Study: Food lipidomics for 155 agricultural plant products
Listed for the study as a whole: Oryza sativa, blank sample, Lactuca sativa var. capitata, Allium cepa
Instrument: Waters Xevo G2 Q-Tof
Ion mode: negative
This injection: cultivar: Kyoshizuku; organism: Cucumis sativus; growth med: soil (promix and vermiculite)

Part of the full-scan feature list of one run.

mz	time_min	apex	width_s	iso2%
777.5416	3.77	4.1e2	5	-
848.5332	3.77	1.9e2	17	-
827.5581	3.80	5.7e2	11	-
854.5502	3.80	2.7e2	15	-
731.5037	3.80	2.1e2	11	-
322.7158	3.86	3.0e2	18	-
1430.9927	3.90	7.4e2	8	-
109.0367	3.90	5.2e2	23	-
1456.0013	3.90	3.5e2	14	-
697.4878	3.90	3.4e2	8	-
846.4415	3.93	6.1e2	14	-
320.7113	3.97	2.6e2	20	-
812.5291	4.00	6.1e2	10	-
848.4367	4.06	4.0e2	11	-
1432.9876	4.06	3.7e2	9	-
1504.0451	4.06	3.3e2	13	-
777.5439	4.09	7.3e2	9	-
935.5642	4.09	3.9e2	13	-
844.5639	4.12	2.7e2	9	-
759.5113	4.14	5.6e2	7	-
766.5377	4.14	4.3e2	6	-
969.5142	4.14	4.2e2	5	-
978.5873	4.14	2.8e2	13	-
917.5412	4.14	2.1e2	9	-
100.9350	4.15	6.2e2	14	-
142.8830	4.15	3.2e2	13	-
693.4554	4.15	2.9e2	16	-
695.4721	4.15	2.8e2	8	-
726.5046	4.18	7.3e2	7	-
1556.1143	4.18	6.8e2	17	-
1498.0438	4.21	7.9e2	10	-
758.5134	4.21	2.7e2	7	-
1582.1090	4.21	2.3e2	21	-
950.5876	4.23	6.3e2	8	-
941.6237	4.23	3.6e2	10	-
843.5904	4.23	2.8e2	9	-
863.5726	4.26	4.8e2	8	-
1507.1014	4.29	6.0e2	11	-
1587.1301	4.29	2.1e2	15	-
947.5761	4.31	2.4e2	4	-
893.3941	4.31	1.9e2	9	-
1499.1013	4.33	3.1e2	14	-
896.5714	4.33	2.6e2	10	-
182.8365	4.33	2.2e2	6	-
839.5434	4.35	7.4e2	5	-
1491.0596	4.35	2.8e2	9	-
846.5766	4.35	2.4e2	8	-
121.0389	4.39	4.9e2	4	-
811.5625	4.39	4.4e2	4	-
745.5082	4.39	2.4e2	9	-
123.0584	4.39	2.1e2	6	-
768.5566	4.40	7.3e2	11	-
782.5384	4.40	3.0e2	3	-
819.5650	4.42	6.4e2	4	-
842.5917	4.42	5.8e2	13	-
837.5743	4.42	5.4e2	8	-
775.5505	4.42	4.6e2	9	-
795.5476	4.42	2.1e2	6	-
824.5448	4.43	4.3e2	8	-
671.4621	4.43	4.2e2	15	-
971.5218	4.44	5.9e2	7	-
1015.5489	4.46	4.1e2	8	-
981.5249	4.46	3.0e2	6	-
1594.0114	4.46	2.6e2	6	-
1013.5409	4.48	6.9e2	12	-
945.4919	4.48	4.9e2	8	-
985.5135	4.48	2.5e2	10	-
1317.9002	4.48	2.3e2	8	-
199.8076	4.50	6.5e2	8	-
996.5120	4.50	6.3e2	5	-
1097.3907	4.50	5.0e2	7	-
1069.5394	4.50	4.8e2	9	-
1046.5245	4.50	4.7e2	6	-
1093.3830	4.50	4.6e2	6	-
1042.4197	4.50	3.3e2	5	-
1085.3699	4.52	7.8e2	5	-
1052.4390	4.52	6.9e2	6	-
1004.4650	4.52	5.7e2	5	-
1000.5328	4.52	5.2e2	8	-
1063.5173	4.52	3.3e2	5	-
1058.5847	4.54	7.2e2	5	-
1006.5220	4.54	6.3e2	10	-
972.5283	4.54	5.3e2	9	-
999.5350	4.54	4.7e2	8	-
1035.5392	4.54	3.7e2	6	-
1022.5235	4.54	3.6e2	8	-
1010.5304	4.54	3.3e2	8	-
982.5308	4.54	3.1e2	8	-
1040.5336	4.54	3.0e2	8	-
219.8455	4.54	1.9e2	6	-
1019.5151	4.56	6.9e2	6	-
1014.5494	4.56	6.8e2	7	-
1045.5400	4.56	4.8e2	5	-
997.5332	4.56	4.6e2	4	-
1028.5508	4.56	4.4e2	10	-
1071.5357	4.56	4.3e2	8	-
994.5184	4.56	3.9e2	10	-
1016.5517	4.56	3.9e2	5	-
975.5241	4.56	3.7e2	5	-
998.5213	4.56	3.1e2	8	-
142.8873	4.56	2.4e2	15	-
1027.5207	4.56	2.4e2	8	-
844.5716	4.57	3.2e2	5	-
745.4945	4.57	3.2e2	5	-
1050.5477	4.57	2.5e2	11	-
940.5604	4.59	5.1e2	3	-
712.4952	4.59	4.2e2	5	-
749.5463	4.59	3.6e2	6	-
713.5097	4.59	2.5e2	10	-
322.7130	4.60	4.0e2	12	-
944.5620	4.62	3.6e2	7	-
745.5708	4.62	2.6e2	7	-
821.5574	4.64	4.5e2	5	-
691.4371	4.64	3.9e2	11	-
584.5237	4.64	3.5e2	2	-
148.0548	4.64	2.3e2	4	-
869.6126	4.64	3.1e2	5	-
812.5329	4.65	4.1e2	7	-
868.5745	4.65	3.0e2	3	-
670.4569	4.65	2.5e2	5	-
814.5751	4.66	2.2e2	9	-
1528.1233	4.66	2.0e2	4	-
770.5659	4.67	4.4e2	4	-
942.5432	4.67	2.5e2	6	-
715.5231	4.68	4.3e2	9	-
672.4736	4.68	3.2e2	7	-
583.5360	4.68	2.9e2	4	-
699.5031	4.68	2.8e2	4	-
791.5446	4.68	2.8e2	4	-
133.0156	4.68	2.6e2	3	-
494.4640	4.69	7.9e2	6	-
847.5808	4.69	6.9e2	9	21
856.5988	4.69	5.5e2	9	-
769.5496	4.69	2.9e2	4	-
818.5592	4.70	7.4e2	4	-
571.5019	4.70	4.6e2	2	-
899.5847	4.70	2.4e2	3	-
821.5695	4.71	6.3e2	9	-
123.0593	4.71	2.3e2	10	-
822.5621	4.72	3.2e2	7	-
696.4778	4.72	2.6e2	6	-
1273.8721	4.72	3.9e2	2	-
999.5241	4.73	4.8e2	9	-
1022.5299	4.73	4.2e2	6	-
1083.3603	4.73	3.9e2	5	-
1037.5384	4.73	2.2e2	5	-
978.5308	4.73	1.9e2	9	-
1001.5347	4.75	7.7e2	4	-
1021.5013	4.75	7.6e2	5	-
1004.5157	4.75	6.4e2	5	-
1029.5460	4.75	4.4e2	5	-
1095.3863	4.75	2.7e2	4	-
1026.5537	4.75	2.2e2	6	-
1049.5677	4.75	2.2e2	5	-
299.2070	4.75	2.0e2	9	-
946.5015	4.75	2.0e2	5	-
1005.5272	4.77	7.1e2	4	-
137.0108	4.77	5.2e2	6	-
1015.5316	4.77	4.8e2	5	-
1018.5337	4.77	3.8e2	5	-
1052.4509	4.77	2.7e2	5	-
134.8926	4.78	4.8e2	4	-
1009.5179	4.78	4.5e2	5	-
1043.5613	4.78	2.9e2	3	-
845.5783	4.78	2.4e2	7	-
980.5154	4.79	3.9e2	3	-
142.8830	4.79	3.8e2	7	-
960.6966	4.79	3.4e2	6	-
994.6948	4.80	4.6e2	4	-
320.7162	4.80	2.1e2	6	-
928.6484	4.81	4.4e2	3	-
960.6758	4.81	2.3e2	7	-
912.6093	4.83	7.3e2	6	-
899.6689	4.83	3.2e2	5	-
817.5487	4.83	2.8e2	5	-
121.0411	4.83	2.0e2	15	-
695.4618	4.84	6.1e2	5	-
803.5679	4.84	3.4e2	6	-
898.6777	4.84	3.1e2	4	-
794.5739	4.84	3.1e2	5	-
544.4508	4.86	7.6e2	5	-
826.5618	4.86	7.6e2	3	-
635.4874	4.86	5.1e2	6	-
843.5929	4.87	5.2e2	6	-
693.4519	4.88	7.6e2	10	-
846.5713	4.88	4.6e2	3	-
873.5998	4.89	4.9e2	5	-
776.6192	4.89	7.0e2	3	-
970.5020	4.89	2.4e2	2	-
825.5680	4.90	3.7e2	5	-
485.2815	4.90	2.2e2	4	-
969.5281	4.91	6.2e2	2	-
144.8832	4.91	5.2e2	4	-
846.5902	4.91	3.9e2	2	-
712.4941	4.91	3.4e2	4	-
136.0520	4.91	2.9e2	3	-
320.7209	4.91	2.5e2	5	-
862.5689	4.91	2.8e2	3	-
928.6360	4.92	6.1e2	3	-
1000.5317	4.92	4.0e2	3	-
148.0494	4.92	3.6e2	5	-
822.5673	4.92	3.4e2	2	-
694.4553	4.92	3.4e2	3	-
195.8124	4.92	5.8e2	9	-
824.5498	4.92	5.2e2	2	-
847.5715	4.92	5.2e2	2	-
829.5877	4.92	4.8e2	4	-
471.3782	4.92	3.5e2	2	-
849.5932	4.92	3.1e2	7	-
803.5504	4.93	4.4e2	1	-
1049.4995	4.93	2.5e2	1	-
927.6219	4.93	6.7e2	3	-
824.5625	4.93	3.3e2	2	-
801.5419	4.93	2.6e2	2	-
137.0089	4.93	2.6e2	4	-
825.5364	4.93	2.2e2	2	-
650.3671	4.93	1.9e2	3	-
928.6504	4.93	5.9e2	4	-
798.6073	4.93	4.3e2	2	-
827.5616	4.93	3.5e2	6	-
929.6164	4.93	3.3e2	2	-
199.8066	4.93	2.9e2	12	-
835.6333	4.94	4.8e2	3	-
987.4906	4.94	4.3e2	4	-
698.6328	4.94	2.7e2	4	-
954.5145	4.95	7.3e2	4	-
451.3606	4.95	5.6e2	4	-
744.6422	4.95	4.0e2	3	-
947.5879	4.95	4.0e2	2	-
734.6045	4.95	3.7e2	4	-
896.6137	4.95	2.6e2	3	-
125.0356	4.95	2.3e2	4	-
975.5300	4.95	1.9e2	4	-
180.8410	4.96	7.6e2	12	-
381.3787	4.96	6.4e2	4	-
744.6299	4.96	6.2e2	4	-
1049.4861	4.96	5.7e2	2	-
858.6125	4.96	5.4e2	10	-
1050.5119	4.96	5.0e2	4	-
1051.4897	4.96	4.0e2	4	-
925.4938	4.96	3.4e2	5	-
886.6605	4.96	3.9e2	3	-
797.6299	4.97	3.8e2	5	-
957.6243	4.97	3.0e2	4	-
1000.5251	4.97	2.9e2	2	-
956.5374	4.97	2.2e2	3	-
940.4978	4.97	2.0e2	3	-
835.6131	4.99	5.7e2	4	-
670.4532	4.99	4.4e2	12	-
122.0379	4.99	2.5e2	2	-
850.6001	4.99	2.1e2	3	-
844.6647	5.00	5.2e2	2	-
1014.5068	5.00	4.2e2	3	-
974.5043	5.00	3.3e2	2	-
1111.5138	5.00	2.5e2	4	-
219.8448	5.00	2.9e2	2	-
950.6704	5.00	2.7e2	3	-
137.0365	5.00	2.1e2	4	-
876.6307	5.00	2.0e2	5	-
997.7156	5.00	5.7e2	5	-
975.7033	5.00	2.9e2	3	-
801.5445	5.00	2.8e2	3	-
870.6235	5.00	2.7e2	2	-
118.0432	5.00	2.2e2	1	-
320.7212	5.00	1.9e2	3	-
829.5943	5.01	2.3e2	2	-
823.5654	5.01	2.0e2	3	-
951.5243	5.01	7.6e2	5	-
939.5392	5.01	2.8e2	2	-
844.6036	5.01	2.7e2	2	-
973.5443	5.01	2.1e2	1	-
800.5462	5.02	7.5e2	8	-
853.6000	5.02	6.9e2	2	-
998.7043	5.02	3.2e2	2	-
805.5811	5.02	1.9e2	3	-
694.4658	5.03	3.9e2	5	-
988.5190	5.03	3.5e2	2	-
124.0520	5.03	2.7e2	4	-
1598.2353	5.03	2.6e2	2	-
802.5621	5.03	6.7e2	1	-
1052.5123	5.03	3.1e2	1	-
107.0271	5.03	2.2e2	4	-
983.5425	5.03	2.1e2	2	-
695.4623	5.04	5.1e2	4	-
159.9784	5.04	3.0e2	4	-
1037.5321	5.04	2.1e2	2	-
828.5761	5.04	5.7e2	2	-
692.4436	5.04	3.7e2	2	-
845.5767	5.04	2.6e2	3	-
453.4329	5.04	2.6e2	2	-
893.6609	5.05	6.9e2	1	-
769.5623	5.05	4.3e2	3	-
101.9342	5.05	3.4e2	3	-
1301.7509	5.05	3.3e2	1	-
928.6188	5.05	2.1e2	2	-
981.5301	5.05	7.5e2	3	-
544.4663	5.05	4.2e2	3	-
144.8860	5.05	3.0e2	1	-
137.0083	5.05	2.8e2	2	-
1021.4870	5.05	2.8e2	1	-
672.4810	5.05	2.7e2	3	-
972.5191	5.06	6.5e2	2	-
543.4695	5.06	6.2e2	3	-
134.0342	5.06	3.4e2	1	-
867.6295	5.06	6.9e2	3	-
946.5975	5.06	4.9e2	3	-
981.5138	5.06	4.6e2	4	-
927.6301	5.06	4.2e2	4	-
831.6042	5.06	3.1e2	2	-
824.5551	5.06	2.9e2	2	-
918.6751	5.06	2.5e2	2	-
1043.6920	5.07	3.7e2	3	-
1084.5085	5.07	3.2e2	2	-
804.5753	5.07	3.0e2	1	-
968.5245	5.07	2.7e2	1	-
1068.4822	5.07	2.0e2	2	-
322.7102	5.07	3.0e2	3	-
1600.2041	5.07	3.0e2	1	-
825.5494	5.07	2.8e2	2	-
199.8110	5.07	2.6e2	3	-
944.4987	5.07	2.4e2	3	-
855.5961	5.08	6.5e2	5	-
670.4521	5.08	3.4e2	3	-
961.4735	5.08	3.3e2	2	-
993.5449	5.08	2.4e2	2	-
956.5328	5.08	6.7e2	3	-
1008.5332	5.08	4.6e2	3	-
984.5362	5.08	4.5e2	3	-
973.5349	5.08	3.0e2	1	-
1044.6911	5.08	3.0e2	1	-
822.5235	5.08	2.3e2	2	-
996.5333	5.08	2.2e2	1	-
942.6540	5.08	3.1e2	3	-
106.0414	5.08	2.8e2	2	-
970.6834	5.08	2.7e2	3	-
1038.5339	5.08	2.3e2	2	-
822.5928	5.08	2.1e2	2	-
544.4753	5.08	2.0e2	3	-
843.5919	5.09	6.8e2	2	-
1069.5327	5.09	3.2e2	2	-
978.5513	5.09	2.3e2	2	-
951.5066	5.09	5.1e2	3	-
995.5578	5.09	4.0e2	2	-
945.5102	5.09	2.8e2	2	-
137.0107	5.09	2.0e2	2	-
802.5553	5.10	4.7e2	3	-
927.6473	5.10	2.5e2	1	-
585.5020	5.10	2.4e2	3	-
299.2068	5.10	4.3e2	3	-
943.5079	5.10	3.3e2	2	-
1112.5199	5.10	3.0e2	2	-
868.5315	5.10	2.2e2	3	-
180.8378	5.11	6.4e2	3	-
1037.5399	5.11	3.3e2	2	-
1038.5149	5.11	3.2e2	2	-
1022.5230	5.11	3.1e2	1	-
960.4938	5.11	5.7e2	3	-
533.4604	5.11	4.7e2	4	-
134.8965	5.11	2.6e2	2	-
768.5517	5.11	5.9e2	3	-
829.6543	5.11	3.4e2	2	-
926.6379	5.11	3.1e2	2	-
219.8485	5.11	3.1e2	1	-
1024.5323	5.11	2.6e2	4	-
832.6142	5.12	7.2e2	5	-
968.5327	5.12	6.1e2	2	-
952.5055	5.12	4.9e2	2	-
988.5170	5.12	4.7e2	2	-
797.5929	5.12	2.0e2	3	-
197.8096	5.12	7.6e2	6	-
1013.5367	5.12	4.2e2	3	-
322.7189	5.12	3.3e2	1	-
1067.5120	5.13	5.8e2	4	-
671.4664	5.13	7.7e2	7	-
858.6269	5.13	7.4e2	3	-
943.4948	5.13	3.3e2	3	-
822.5238	5.13	3.0e2	1	-
855.6046	5.14	7.5e2	6	-
1012.5581	5.14	5.1e2	9	-
830.5967	5.14	4.9e2	3	-
802.5636	5.14	3.9e2	1	-
801.5503	5.14	3.4e2	7	-
804.5712	5.14	2.4e2	5	-
696.4802	5.14	2.4e2	3	-
959.4991	5.14	6.3e2	5	-
961.4925	5.14	5.0e2	4	-
829.5832	5.14	4.1e2	3	-
869.5857	5.14	2.9e2	2	-
142.8829	5.14	2.4e2	2	-
1037.5148	5.14	2.3e2	2	-
107.0291	5.14	2.3e2	1	-
694.4575	5.15	3.9e2	4	-
1015.5108	5.15	2.7e2	2	-
148.0514	5.15	2.7e2	3	-
824.5591	5.15	2.5e2	3	-
844.6212	5.15	2.3e2	3	-
543.4687	5.15	2.2e2	3	-
695.4697	5.15	5.1e2	4	-
1021.4858	5.15	3.9e2	2	-
144.8831	5.15	3.4e2	5	-
